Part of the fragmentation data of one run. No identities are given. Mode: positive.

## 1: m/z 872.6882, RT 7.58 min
   Product m/z      Abundance
      872.6763             25
      814.6313            100
      184.0732             11

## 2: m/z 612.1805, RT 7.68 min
   Product m/z      Abundance
      612.1779            100
      595.5290              3
      594.5034              3
      579.0145              2
      577.5093             83
      576.5067             21
      402.9816              2
      357.0703             20
      356.0750              6
      355.0665              8
      341.2981              3
      340.2943              4
      339.2816             11
      338.2739             10
      337.2738              6
      315.2816              8
      314.2778             14
      313.2753             10
      312.2618              4
      311.2685              3
      283.0591              2
      281.0526              3
      269.0017              3
      268.9926              3
      266.9998              3
      223.0804              2
      221.0864              4

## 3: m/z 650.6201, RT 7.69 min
   Product m/z      Abundance
      650.6174            100
      632.5877              2
      574.5691              3
      262.2502              3
       59.0624             23

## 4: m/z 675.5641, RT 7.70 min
   Product m/z      Abundance
      675.5612            100
      607.4008              1
      551.3206             10
      495.2790              4
      495.2557             15
      439.2097             18
      383.1269              2
      195.0374              2
      184.0714             11
       59.0713              3
       59.0624             11

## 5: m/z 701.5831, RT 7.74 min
   Product m/z      Abundance
      701.5757            100
      699.3399              5
      684.4109              2
      641.5068              1
      538.4832              1
      369.3503              1
      184.0728              5
      165.0937              1
       59.0625             25

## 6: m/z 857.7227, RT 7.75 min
   Product m/z      Abundance
      857.7130             15
      799.6683            100
      195.0359              5
      184.0736             20

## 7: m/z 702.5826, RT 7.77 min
   Product m/z      Abundance
      702.5815            100
      184.0764             37
       59.0663              3

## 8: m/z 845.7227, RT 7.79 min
   Product m/z      Abundance
      845.7180             14
      787.6656            100
      184.0734             20

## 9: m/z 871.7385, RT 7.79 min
   Product m/z      Abundance
      871.7365             12
      813.6826            100
      184.0735             19

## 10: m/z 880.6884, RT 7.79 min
   Product m/z      Abundance
      880.6930             16
      822.6368            100
      184.0732             10

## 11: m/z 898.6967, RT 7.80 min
   Product m/z      Abundance
      840.6439            100
      838.6374              3
      184.0726             12

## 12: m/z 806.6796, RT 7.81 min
   Product m/z      Abundance
      777.1108              2
      766.5394              2
      748.6174            100
      665.5865             10
      586.5910              2
      386.2793              2
      184.0736             20

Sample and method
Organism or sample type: Homo sapiens
Sample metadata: method: positive mode QTOF; clinical group: bipolar disorder (type I); material: fasted plasma
Title: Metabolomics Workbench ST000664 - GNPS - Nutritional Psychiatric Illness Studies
